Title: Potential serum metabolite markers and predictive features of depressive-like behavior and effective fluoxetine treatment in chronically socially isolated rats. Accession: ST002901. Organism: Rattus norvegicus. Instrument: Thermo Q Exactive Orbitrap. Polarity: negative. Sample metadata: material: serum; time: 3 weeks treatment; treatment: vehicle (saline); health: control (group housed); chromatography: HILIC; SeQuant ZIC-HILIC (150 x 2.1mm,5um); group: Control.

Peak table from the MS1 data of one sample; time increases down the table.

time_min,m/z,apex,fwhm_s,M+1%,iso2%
15.41,177.013,1.2e4,70,-,-
15.47,122.074,1.9e4,23,-,-
15.47,89.041,1.0e4,50,-,-
15.52,286.188,9.4e4,13,-,-
15.52,257.126,5.0e4,17,-,-
15.52,213.100,3.6e4,13,-,-
15.52,101.982,1.0e4,109,-,-
15.58,284.161,2.3e4,26,-,-
15.58,121.042,9.5e3,119,-,-
15.63,91.029,2.0e5,46,-,-
15.63,86.000,1.8e5,30,-,-
15.63,116.908,1.7e5,13,-,-
15.63,244.130,4.9e4,17,-,-
15.69,302.147,2.1e5,13,13,-
15.69,113.001,3.8e4,219,-,-
15.69,89.048,2.4e4,17,-,-
15.69,211.914,2.3e4,103,-,-
15.69,135.077,1.4e4,179,-,-
15.69,307.856,9.6e3,26,-,-
15.74,145.099,7.5e4,23,-,-
15.74,126.021,3.3e4,43,-,-
15.74,112.005,1.3e4,49,-,-
15.74,154.949,1.1e4,46,-,-
15.80,172.110,1.9e5,13,-,-
15.80,201.125,7.4e4,13,-,-
15.80,180.918,2.0e4,23,-,-
15.80,469.781,1.6e4,53,-,-
15.80,113.985,1.3e4,13,-,-
15.80,240.911,9.4e3,93,-,-
15.85,75.009,4.0e5,33,-,-
15.85,132.869,3.7e5,33,-,-
15.85,162.840,3.2e5,13,-,-
15.85,164.837,1.0e5,13,-,-
15.85,187.862,7.3e4,13,-,-
15.85,235.926,7.0e4,76,-,-
15.85,189.859,5.5e4,13,-,-
15.85,178.921,5.1e4,36,-,-
15.85,98.957,5.0e4,20,-,-
15.85,164.948,3.9e4,16,-,-
15.85,126.882,3.8e4,40,-,-
15.85,336.859,3.7e4,36,-,-
15.85,112.990,3.2e4,30,-,-
15.85,170.872,3.1e4,40,-,-
15.85,128.879,2.7e4,40,-,-
15.85,216.910,2.7e4,10,-,-
15.85,159.880,2.6e4,16,-,-
15.85,158.848,2.3e4,13,-,-
15.85,297.120,2.1e4,13,-,-
15.85,186.930,1.9e4,13,-,-
15.85,214.898,1.8e4,40,-,-
15.85,141.869,1.6e4,13,-,-
15.85,161.877,1.4e4,16,-,-
15.85,216.894,1.3e4,16,-,-
15.85,208.974,1.3e4,20,-,-
15.85,152.896,1.2e4,13,-,-
15.85,170.834,1.1e4,13,-,-
15.85,197.890,1.1e4,23,-,-
15.85,254.917,1.1e4,13,-,-
15.85,183.849,1.1e4,20,-,-
15.85,166.834,1.0e4,16,-,-
15.85,348.859,9.5e3,49,-,-
15.85,128.073,9.3e3,33,-,-
15.91,187.121,5.1e5,16,9,-
15.91,274.141,3.3e5,16,11,-
15.91,129.057,3.1e5,43,-,-
15.91,231.932,2.3e5,43,-,-
15.91,118.905,1.8e5,56,-,-
15.91,203.105,1.1e5,13,-,-
15.91,202.121,3.8e4,13,-,-
15.91,187.943,3.3e4,112,-,-
15.91,255.108,1.9e4,20,-,-
15.91,362.875,1.5e4,232,-,-
15.96,116.909,1.8e5,39,-,-
15.96,115.022,1.2e4,26,-,-
16.01,126.937,4.8e5,49,-,-
16.01,86.000,1.8e5,43,-,-
16.01,132.076,1.1e4,179,-,-
16.01,164.892,1.1e4,179,-,-
16.07,89.034,4.9e4,56,-,-
16.07,178.052,2.9e4,488,-,-
16.07,176.057,1.4e4,63,-,-
16.07,334.126,1.3e4,20,-,-
16.12,318.143,5.3e5,13,-,-
16.12,162.071,4.6e5,16,-,-
16.12,222.050,4.4e5,16,8,-
16.12,103.041,4.0e5,20,-,-
16.12,135.031,3.1e5,33,-,-
16.12,137.037,3.0e5,13,9,-
16.12,162.077,2.2e5,16,-,-
16.12,217.058,2.2e5,16,-,-
16.12,253.987,1.9e5,16,-,-
16.12,136.053,1.8e5,13,-,-
16.12,93.047,1.3e5,16,-,-
16.12,133.015,1.3e5,16,-,-
16.12,147.031,1.3e5,16,-,-
16.12,163.067,7.9e4,10,-,-
16.12,363.051,7.3e4,16,-,-
16.12,274.012,7.1e4,16,-,-
16.12,190.040,6.7e4,16,-,-
16.12,268.055,6.5e4,16,-,-
16.12,282.005,6.1e4,16,-,-
16.12,508.165,5.7e4,13,-,-
16.12,327.154,4.7e4,13,-,-
16.12,165.079,4.7e4,13,-,-
16.12,244.094,4.0e4,13,-,-
16.12,109.042,3.9e4,23,-,-
16.12,216.136,3.8e4,20,-,-
16.12,89.033,3.7e4,26,-,-
16.12,284.002,3.6e4,13,-,-
16.12,214.018,2.5e4,20,-,-
16.12,176.045,2.1e4,20,-,-
16.12,252.030,2.0e4,13,-,-
16.12,268.043,1.9e4,16,-,-
16.12,140.011,1.4e4,33,-,-
16.12,277.066,1.4e4,13,-,-
16.12,148.920,1.4e4,49,-,-
16.12,284.020,1.4e4,13,-,-
16.12,127.005,1.3e4,16,-,-
16.12,163.016,1.1e4,20,-,-
16.12,233.930,1.1e4,43,-,-
16.12,152.036,1.0e4,59,-,-
16.12,128.054,1.0e4,79,-,-
16.12,255.988,9.4e3,13,-,-
16.18,340.125,2.2e5,16,-,-
16.18,118.082,1.9e5,13,-,-
16.18,154.069,1.8e5,23,-,-
16.18,154.055,1.5e5,16,-,-
16.18,145.052,7.7e4,106,-,-
16.18,89.003,7.1e4,66,-,-
16.18,154.012,6.7e4,13,-,-
16.18,231.061,6.4e4,20,-,-
16.18,163.082,6.2e4,13,-,-
16.18,212.021,5.7e4,20,-,-
16.18,100.058,5.2e4,13,-,-
16.18,294.990,5.0e4,16,-,-
16.18,399.101,4.7e4,20,-,-
16.18,226.070,4.0e4,13,-,-
16.18,154.113,3.6e4,16,-,-
16.18,379.051,3.5e4,13,-,-
16.18,209.998,2.8e4,16,-,-
16.18,262.998,2.8e4,16,-,-
16.18,315.966,2.4e4,13,-,-
16.18,517.175,2.4e4,13,-,-
16.18,372.062,1.8e4,16,-,-
16.18,103.005,1.4e4,23,-,-
16.18,122.034,1.1e4,49,-,-
16.18,191.021,9.9e3,16,-,-
16.23,408.112,2.1e4,16,-,-
16.23,229.953,1.5e4,39,-,-
16.23,221.031,1.3e4,46,-,-
16.23,171.104,1.0e4,56,-,-
16.23,158.047,9.6e3,39,-,-
16.23,186.935,9.2e3,39,-,-
16.29,103.041,4.4e5,26,-,-
16.29,126.937,4.3e5,26,-,-
16.29,89.022,2.8e5,49,-,-
16.29,239.040,1.1e5,26,-,-
16.29,260.125,4.4e4,13,-,-
16.29,290.037,2.5e4,23,-,-
16.29,248.051,2.3e4,23,-,-
16.29,232.932,2.1e4,66,-,-
16.34,146.967,1.5e5,10,-,-
16.34,174.003,1.5e5,13,-,-
16.34,132.869,1.2e5,10,-,-
16.34,134.866,8.5e4,10,-,-
16.34,266.076,5.8e4,17,-,-
16.34,89.042,1.0e4,59,-,-
16.40,201.039,2.2e5,33,8,-
16.40,269.088,8.9e4,33,-,-
16.45,369.198,2.0e5,13,15,-
16.45,131.089,1.4e5,13,-,-
16.45,285.118,5.0e4,23,-,-
16.45,557.304,4.2e4,16,-,-
16.45,173.129,3.7e4,13,-,-
16.45,211.079,3.5e4,13,-,-
16.45,287.085,3.2e4,13,-,-
16.45,635.321,3.0e4,13,-,-
16.45,194.083,2.7e4,20,-,-
16.45,328.174,2.1e4,13,-,-
16.45,589.315,1.9e4,13,-,-
16.45,77.016,1.8e4,66,-,-
16.45,258.082,1.7e4,26,-,-
16.45,123.029,1.5e4,23,-,-
16.45,121.042,1.3e4,153,-,-
16.45,287.098,1.1e4,16,-,-
16.45,129.961,1.1e4,33,-,-
16.45,147.941,1.1e4,63,-,-
16.45,165.031,1.0e4,49,-,-
16.51,521.327,5.3e5,13,19,-
16.51,263.136,2.5e5,13,-,-
16.51,357.224,1.9e5,13,-,-
16.51,695.440,1.5e5,13,29,-
16.51,273.029,1.5e5,13,-,-
16.51,319.035,1.4e5,20,-,-
16.51,182.110,1.3e5,13,-,-
16.51,577.341,1.2e5,13,-,-
16.51,403.230,1.1e5,13,-,-
16.51,114.057,1.0e5,13,-,-
16.51,437.248,9.6e4,13,-,-
16.51,531.336,8.9e4,13,-,-
16.51,209.081,8.7e4,20,-,-
16.51,165.090,6.4e4,13,-,-
16.51,447.141,5.9e4,13,-,-
16.51,229.118,5.5e4,13,-,-
16.51,182.116,4.3e4,13,-,-
16.51,112.089,4.3e4,13,-,-
16.51,383.192,4.2e4,16,-,-
16.51,251.100,3.6e4,16,-,-
16.51,113.073,3.5e4,13,-,-
16.51,611.360,3.5e4,13,-,-
16.51,116.037,3.2e4,551,-,-
16.51,128.046,3.1e4,561,-,-
16.51,236.100,3.0e4,16,-,-
16.51,543.309,2.9e4,13,-,-
16.51,102.021,2.4e4,33,-,-
16.51,309.079,2.2e4,26,-,-
16.51,303.062,2.1e4,16,-,-
16.51,585.327,1.4e4,13,-,-
16.51,141.057,1.2e4,69,-,-
16.51,118.006,9.4e3,102,-,-
16.56,342.189,1.1e5,10,-,-
16.56,173.121,3.2e4,16,-,-
16.56,149.025,1.9e4,315,-,-
16.56,230.997,1.6e4,66,-,-
16.56,121.072,1.4e4,69,-,-
16.56,127.004,1.3e4,43,-,-
16.56,204.048,1.1e4,26,-,-
16.56,146.026,1.0e4,63,-,-
16.56,144.041,9.8e3,23,-,-
16.62,202.120,2.7e5,13,-,-
16.62,236.066,1.4e5,13,-,-
16.62,169.076,6.6e4,13,-,-
16.62,280.091,6.3e4,16,-,-
16.62,151.041,2.6e4,255,-,-
16.62,214.084,2.4e4,16,-,-
16.62,317.147,2.2e4,13,-,-
16.62,348.141,2.1e4,10,-,-
16.62,186.046,1.3e4,56,-,-
16.62,153.032,1.1e4,46,-,-
16.67,253.056,7.5e4,13,-,-
16.67,314.008,3.1e4,13,-,-
16.73,174.003,2.0e5,13,-,-
16.73,155.875,8.7e4,13,-,-
16.73,346.125,5.0e4,13,-,-
16.73,89.015,4.5e4,26,-,-
16.73,89.034,4.3e4,46,-,-
16.73,335.157,3.9e4,23,-,-
16.73,159.980,1.0e4,136,-,-
16.78,219.135,1.5e5,13,-,-
16.78,112.991,1.8e4,56,-,-
16.78,580.279,1.3e4,53,-,-
16.78,239.040,1.2e4,43,-,-
16.78,161.023,9.1e3,46,-,-
16.84,131.073,1.3e5,615,-,-
16.84,112.990,2.5e4,69,-,-
16.84,137.042,1.2e4,23,-,-
16.84,127.005,9.3e3,40,-,-
16.89,291.028,5.0e5,16,9,-
16.89,213.086,4.2e5,13,9,3
16.89,135.031,3.1e5,30,-,-
16.89,89.023,3.0e5,49,-,-
16.89,391.129,2.7e5,13,15,10
16.89,153.114,2.5e5,13,-,-
16.89,274.177,2.0e5,13,-,-
16.89,332.032,1.5e5,16,14,-
16.89,293.176,1.1e5,20,20,-
16.89,313.186,9.2e4,13,-,-
16.89,432.132,8.7e4,13,23,-
16.89,147.031,8.5e4,23,-,-
16.89,281.000,8.0e4,16,-,-
16.89,149.047,8.0e4,26,-,-
16.89,277.140,7.7e4,13,-,-
16.89,140.987,6.4e4,93,-,-
16.89,241.086,6.3e4,13,-,-
16.89,133.015,5.7e4,20,-,-
16.89,281.073,4.9e4,16,-,-
16.89,232.131,4.4e4,13,-,-
16.89,459.116,4.0e4,16,-,-
16.89,259.078,3.7e4,13,-,-
16.89,491.229,3.6e4,13,-,-
16.89,129.021,3.4e4,46,-,-
16.89,245.023,3.4e4,13,-,-
16.89,203.058,3.3e4,16,-,-
16.89,381.100,3.1e4,16,-,-
16.89,275.056,3.0e4,16,-,-
16.89,325.162,2.9e4,16,-,-
16.89,289.033,2.8e4,16,-,-
16.89,247.130,2.7e4,23,-,-
16.89,144.031,2.7e4,20,-,-
16.89,286.026,2.6e4,23,-,-
16.89,282.997,2.5e4,16,-,-
16.89,359.016,2.3e4,20,-,-
16.89,176.057,2.3e4,36,-,-
16.89,270.971,2.1e4,16,-,-
16.89,201.034,2.1e4,16,-,-
16.89,290.031,1.9e4,10,-,-
16.89,272.968,1.9e4,13,-,-
16.89,133.052,1.6e4,69,-,-
16.89,226.065,1.5e4,60,-,-
16.89,77.015,1.5e4,13,-,-
16.89,196.055,1.5e4,23,-,-
16.89,157.052,1.4e4,69,-,-
16.89,180.060,1.4e4,40,-,-
16.89,316.115,1.4e4,46,-,-
16.89,236.106,1.3e4,26,-,-
16.89,399.143,1.3e4,10,-,-
16.89,171.067,1.3e4,20,-,-
16.89,221.155,1.2e4,20,-,-
16.89,338.197,1.2e4,36,-,-
16.89,303.233,1.0e4,229,-,-
16.89,94.982,9.7e3,87,-,-
16.95,61.988,3.9e5,13,-,-
16.95,128.934,3.9e5,43,-,-
16.95,129.057,3.5e5,53,-,-
16.95,91.029,2.3e5,30,-,-
16.95,122.026,1.3e5,597,-,-
16.95,105.021,1.0e5,810,-,-
16.95,102.958,8.2e4,206,-,-
16.95,89.047,7.4e4,36,-,-
16.95,230.076,5.5e4,16,-,-
16.95,217.120,3.4e4,16,-,-
16.95,154.949,3.4e4,23,-,-
16.95,104.955,3.0e4,63,-,-
16.95,316.948,2.6e4,193,-,-
16.95,148.992,2.6e4,82,-,-
16.95,196.921,1.5e4,33,-,-
16.95,86.025,1.4e4,46,-,-
16.95,173.958,1.3e4,26,-,-
16.95,375.138,1.2e4,16,-,-
16.95,115.922,1.2e4,123,-,-
16.95,194.104,1.1e4,160,-,-
16.95,319.063,1.1e4,16,-,-
16.95,187.110,1.1e4,13,-,-
16.95,78.959,9.5e3,60,-,-
16.95,158.047,9.5e3,40,-,-
16.95,123.021,9.3e3,278,-,-
16.95,205.054,9.3e3,16,-,-
16.95,94.006,9.1e3,40,-,-
17.00,172.959,9.0e4,23,-,-
17.00,218.964,3.6e4,23,-,-
17.00,208.935,1.4e4,50,-,-
17.00,205.036,1.1e4,56,-,-
17.00,330.052,9.6e3,16,-,-
17.00,87.021,9.0e3,77,-,-
17.06,89.015,3.6e4,17,-,-
17.06,290.172,1.6e4,13,-,-
17.06,220.008,1.4e4,60,-,-
17.11,86.000,1.4e5,33,-,-
17.11,230.151,1.1e4,26,-,-
17.17,239.115,5.5e5,17,10,-
17.17,101.025,2.6e5,23,-,-
17.17,269.088,9.8e4,73,-,-
17.17,211.914,4.0e4,203,-,-
17.17,129.021,3.2e4,20,-,-
17.17,324.093,3.1e4,17,-,-
17.17,185.013,3.1e4,43,-,-
17.17,117.930,2.6e4,325,-,-
17.17,307.102,2.5e4,13,-,-
17.17,101.982,1.7e4,53,-,-
17.17,115.022,1.6e4,219,-,-
17.17,186.046,1.5e4,30,-,-
17.17,233.931,1.5e4,17,-,-
17.17,162.050,1.4e4,40,-,-
17.17,166.016,1.4e4,63,-,-
17.17,202.042,1.4e4,33,-,-
17.17,77.015,1.3e4,20,-,-
17.17,199.023,1.1e4,63,-,-
17.17,89.051,9.9e3,36,-,-
17.17,235.954,9.1e3,93,-,-
17.17,127.053,9.0e3,56,-,-
17.22,128.934,3.1e5,37,-,-
17.22,202.120,2.3e5,13,-,-
17.22,187.043,5.5e4,36,-,-
17.22,251.077,2.9e4,23,-,-
17.22,213.911,2.7e4,166,-,-
17.22,115.016,2.7e4,710,-,-
17.22,154.997,1.3e4,17,-,-
17.22,141.021,1.3e4,50,-,-
17.22,171.987,1.3e4,46,-,-
17.22,89.007,1.3e4,50,-,-
17.22,238.932,1.3e4,50,-,-
17.22,159.031,1.2e4,36,-,-
17.28,89.022,2.6e5,17,-,-
17.28,157.013,2.5e5,209,6,-
17.28,277.013,2.2e5,13,-,-
17.28,233.151,1.7e5,13,-,-
17.28,129.977,1.4e5,20,-,-
17.28,199.071,1.0e5,13,-,-
17.28,318.016,6.9e4,13,-,-
17.28,221.013,6.5e4,73,-,-
17.28,89.047,6.0e4,23,-,-
17.28,180.974,5.8e4,471,-,-
17.28,266.984,3.7e4,13,-,-
17.28,216.061,3.5e4,13,-,-
17.28,173.130,2.6e4,13,-,-
17.28,243.096,2.2e4,13,-,-
17.28,345.000,1.8e4,13,-,-
17.28,160.023,1.1e4,40,-,-
17.28,275.033,1.0e4,20,-,-
17.33,332.146,4.7e4,13,-,-
